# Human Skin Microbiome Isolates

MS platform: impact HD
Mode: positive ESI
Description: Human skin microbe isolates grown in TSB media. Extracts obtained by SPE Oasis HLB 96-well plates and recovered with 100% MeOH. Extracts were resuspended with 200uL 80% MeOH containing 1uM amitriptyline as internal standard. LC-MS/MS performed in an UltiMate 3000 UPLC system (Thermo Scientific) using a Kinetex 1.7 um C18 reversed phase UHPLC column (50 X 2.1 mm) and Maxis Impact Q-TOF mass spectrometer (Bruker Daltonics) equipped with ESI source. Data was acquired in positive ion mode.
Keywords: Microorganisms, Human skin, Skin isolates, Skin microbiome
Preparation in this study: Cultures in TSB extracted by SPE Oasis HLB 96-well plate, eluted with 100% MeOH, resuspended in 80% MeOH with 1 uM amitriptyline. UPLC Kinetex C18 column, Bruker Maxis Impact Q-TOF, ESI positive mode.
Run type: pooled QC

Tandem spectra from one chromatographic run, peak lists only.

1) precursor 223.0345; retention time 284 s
'74.991' '8'
'98.943' '9'
'112.964' '19'
'130.978' '23'
'132.938' '8'
'148.989' '28'
'162.946' '9'
'169.013' '14'
'190.982' '56'
'192.982' '10'
'194.979' '9'
'207.013' '100'
'208.020' '13'
'208.995' '85'
'209.995' '12'
'210.988' '8'

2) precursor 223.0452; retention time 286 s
'73.012' '9'
'74.992' '4'
'91.026' '4'
'118.972' '4'
'130.974' '4'
'132.988' '6'
'151.000' '7'
'169.014' '14'
'190.981' '80'
'191.979' '6'
'192.978' '10'
'194.975' '5'
'196.955' '6'
'207.014' '68'
'208.015' '8'
'208.994' '100'
'209.996' '14'
'210.993' '7'
'214.968' '5'

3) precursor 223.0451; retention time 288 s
'98.945' '5'
'130.976' '7'
'149.020' '4'
'151.002' '12'
'169.012' '12'
'189.003' '5'
'190.981' '74'
'191.982' '8'
'192.979' '7'
'207.014' '74'
'208.015' '5'
'208.994' '100'
'209.994' '10'
'210.991' '13'

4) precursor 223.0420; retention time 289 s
'112.961' '9'
'130.975' '24'
'132.989' '7'
'148.989' '19'
'151.000' '12'
'169.012' '10'
'190.983' '59'
'191.983' '9'
'196.958' '9'
'207.013' '44'
'208.994' '100'
'209.995' '9'
'210.994' '11'

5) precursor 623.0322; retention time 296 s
'269.924' '5'
'287.937' '5'
'289.932' '7'
'290.915' '5'
'329.948' '5'
'331.944' '13'
'333.939' '5'
'351.952' '7'
'353.947' '5'
'393.964' '26'
'395.961' '4'
'413.970' '16'
'415.966' '13'
'455.983' '21'
'457.981' '6'
'475.990' '23'
'477.986' '38'
'478.982' '4'
'540.004' '100'
'541.007' '10'
'558.016' '36'
'623.032' '97'

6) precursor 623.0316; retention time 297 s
'269.923' '4'
'289.930' '7'
'331.944' '12'
'351.951' '9'
'353.946' '5'
'373.957' '4'
'393.964' '21'
'395.960' '4'
'413.970' '14'
'415.967' '14'
'455.983' '19'
'457.979' '7'
'475.990' '22'
'477.986' '39'
'540.004' '97'
'541.006' '8'
'558.015' '31'
'623.032' '100'

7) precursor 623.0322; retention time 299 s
'125.965' '4'
'269.924' '5'
'289.931' '7'
'290.916' '5'
'291.927' '4'
'329.949' '4'
'331.944' '12'
'333.938' '5'
'351.950' '10'
'353.948' '6'
'373.954' '5'
'393.964' '25'
'413.971' '16'
'415.967' '15'
'455.983' '21'
'457.980' '6'
'475.990' '24'
'477.985' '41'
'540.004' '100'
'541.007' '8'
'558.015' '31'
'623.031' '88'

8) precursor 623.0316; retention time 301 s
'269.924' '5'
'287.936' '4'
'289.931' '7'
'290.916' '5'
'331.944' '15'
'333.940' '4'
'351.951' '9'
'353.947' '5'
'373.956' '5'
'393.965' '26'
'395.961' '4'
'413.970' '17'
'415.967' '14'
'455.982' '23'
'457.979' '8'
'475.990' '23'
'477.986' '39'
'540.004' '100'
'541.007' '10'
'558.016' '32'
'559.018' '4'
'623.031' '94'

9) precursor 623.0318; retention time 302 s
'125.964' '4'
'269.924' '5'
'289.931' '8'
'290.914' '5'
'291.926' '4'
'329.948' '4'
'331.944' '11'
'351.953' '10'
'353.947' '4'
'373.956' '5'
'393.964' '24'
'413.971' '15'
'415.968' '13'
'455.984' '19'
'457.980' '7'
'475.991' '24'
'477.985' '39'
'478.980' '4'
'540.004' '100'
'541.007' '9'
'558.015' '33'
'623.031' '91'

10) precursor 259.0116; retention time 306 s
'98.947' '6'
'100.962' '7'
'112.961' '11'
'118.979' '5'
'130.975' '100'
'148.988' '42'
'166.956' '7'
'167.001' '22'
'184.967' '6'

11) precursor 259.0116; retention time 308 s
'98.944' '6'
'100.961' '5'
'112.961' '7'
'118.975' '6'
'130.976' '100'
'148.988' '51'
'166.956' '7'
'167.002' '17'
'184.969' '6'
'223.032' '6'

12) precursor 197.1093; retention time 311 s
'70.030' '48'
'72.045' '20'
'92.988' '5'
'98.030' '62'
'100.044' '9'
'111.998' '8'
'124.085' '45'
'127.060' '4'
'141.113' '20'
'152.083' '5'
'153.042' '16'
'154.050' '100'
'155.053' '12'
'169.113' '17'
'197.110' '38'

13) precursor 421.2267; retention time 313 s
'98.944' '31'
'130.976' '99'
'141.064' '11'
'142.067' '11'
'146.958' '72'
'148.987' '95'
'167.002' '39'
'182.950' '12'
'203.024' '20'
'211.128' '13'
'221.037' '31'
'269.924' '13'
'321.133' '95'
'322.142' '12'
'331.947' '14'
'393.970' '33'
'421.227' '100'

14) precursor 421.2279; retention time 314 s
'82.947' '11'
'98.945' '10'
'112.962' '11'
'130.974' '70'
'146.959' '52'
'148.988' '88'
'150.984' '10'
'167.001' '19'
'203.029' '11'
'221.034' '40'
'321.133' '56'
'393.964' '11'
'413.970' '12'
'421.229' '100'

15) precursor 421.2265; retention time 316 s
'98.944' '26'
'112.959' '14'
'116.962' '19'
'130.975' '100'
'146.958' '12'
'148.988' '96'
'167.000' '34'
'205.020' '13'
'289.943' '11'
'331.942' '11'
'362.256' '31'
'393.962' '14'
'421.226' '11'

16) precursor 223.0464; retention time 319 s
'130.975' '13'
'132.988' '6'
'148.989' '11'
'151.003' '9'
'169.011' '8'
'189.002' '7'
'190.981' '70'
'191.983' '8'
'192.978' '6'
'196.949' '7'
'206.989' '6'
'207.015' '75'
'208.014' '14'
'208.993' '100'
'209.994' '12'
'210.988' '7'
'214.974' '5'

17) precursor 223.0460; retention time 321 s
'73.012' '11'
'118.970' '5'
'151.002' '6'
'169.014' '8'
'180.959' '5'
'190.982' '62'
'207.014' '57'
'208.016' '5'
'208.995' '100'
'209.994' '7'
'210.994' '5'

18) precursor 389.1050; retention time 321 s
'149.021' '6'
'167.034' '11'
'207.014' '21'
'208.015' '5'
'223.047' '34'
'224.049' '7'
'225.027' '100'
'226.027' '19'
'227.024' '10'
'281.038' '10'
'283.019' '6'
'285.001' '4'
'299.050' '31'
'300.050' '9'

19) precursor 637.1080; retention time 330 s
'635.304' '6'
'637.109' '100'

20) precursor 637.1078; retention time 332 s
'635.244' '7'
'635.351' '5'
'637.111' '100'

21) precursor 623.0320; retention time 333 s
'269.923' '5'
'287.935' '5'
'289.931' '7'
'290.916' '6'
'291.926' '4'
'329.948' '4'
'331.943' '14'
'351.952' '9'
'353.948' '5'
'373.957' '5'
'393.964' '26'
'395.961' '5'
'413.971' '16'
'415.968' '16'
'455.983' '23'
'457.979' '6'
'475.990' '25'
'477.985' '43'
'540.004' '100'
'541.008' '9'
'558.016' '35'
'623.032' '89'

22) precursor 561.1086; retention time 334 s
'148.988' '4'
'559.132' '6'
'559.277' '4'
'561.108' '100'

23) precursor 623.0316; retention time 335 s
'287.934' '5'
'289.931' '7'
'290.916' '4'
'331.944' '13'
'351.952' '10'
'353.949' '5'
'373.955' '4'
'393.964' '22'
'395.960' '5'
'413.972' '17'
'415.967' '14'
'455.983' '19'
'457.978' '6'
'475.991' '23'
'477.985' '40'
'540.004' '100'
'541.006' '9'
'558.014' '30'
'623.032' '87'

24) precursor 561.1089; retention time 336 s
'355.063' '4'
'357.056' '4'
'545.096' '4'
'559.130' '10'
'561.109' '100'

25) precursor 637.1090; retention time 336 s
'148.987' '2'
'589.303' '5'
'620.096' '3'
'635.123' '3'
'635.304' '13'
'637.109' '100'

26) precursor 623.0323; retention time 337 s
'269.923' '5'
'287.935' '5'
'289.931' '10'
'290.914' '4'
'331.944' '14'
'333.939' '4'
'351.951' '11'
'353.946' '5'
'373.957' '6'
'393.965' '24'
'395.961' '4'
'413.971' '17'
'415.966' '13'
'455.983' '22'
'457.979' '7'
'475.989' '26'
'477.986' '39'
'478.982' '4'
'540.004' '100'
'541.007' '10'
'558.015' '32'
'623.032' '89'

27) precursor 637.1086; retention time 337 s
'620.101' '4'
'635.305' '6'
'637.109' '100'

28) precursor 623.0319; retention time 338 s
'125.965' '4'
'269.923' '4'
'287.935' '5'
'289.931' '7'
'290.916' '5'
'309.942' '4'
'329.950' '4'
'331.942' '12'
'351.953' '9'
'353.946' '5'
'373.956' '5'
'393.964' '26'
'413.971' '15'
'415.968' '13'
'455.983' '22'
'457.978' '6'
'475.991' '22'
'477.986' '38'
'540.004' '100'
'541.007' '11'
'558.015' '34'
'623.032' '90'

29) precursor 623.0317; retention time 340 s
'125.964' '5'
'269.924' '6'
'289.930' '7'
'290.915' '5'
'291.927' '5'
'311.936' '5'
'331.944' '14'
'351.951' '9'
'353.947' '7'
'373.957' '5'
'393.964' '23'
'395.959' '5'
'413.970' '15'
'415.967' '14'
'455.983' '23'
'457.979' '7'
'475.990' '24'
'477.986' '40'
'540.004' '100'
'541.006' '11'
'558.016' '35'
'623.031' '96'

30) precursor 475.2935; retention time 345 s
'223.047' '5'
'251.032' '100'
'252.035' '26'
'307.098' '98'
'308.102' '27'
'309.103' '5'
'363.164' '79'
'364.167' '19'
'419.228' '9'
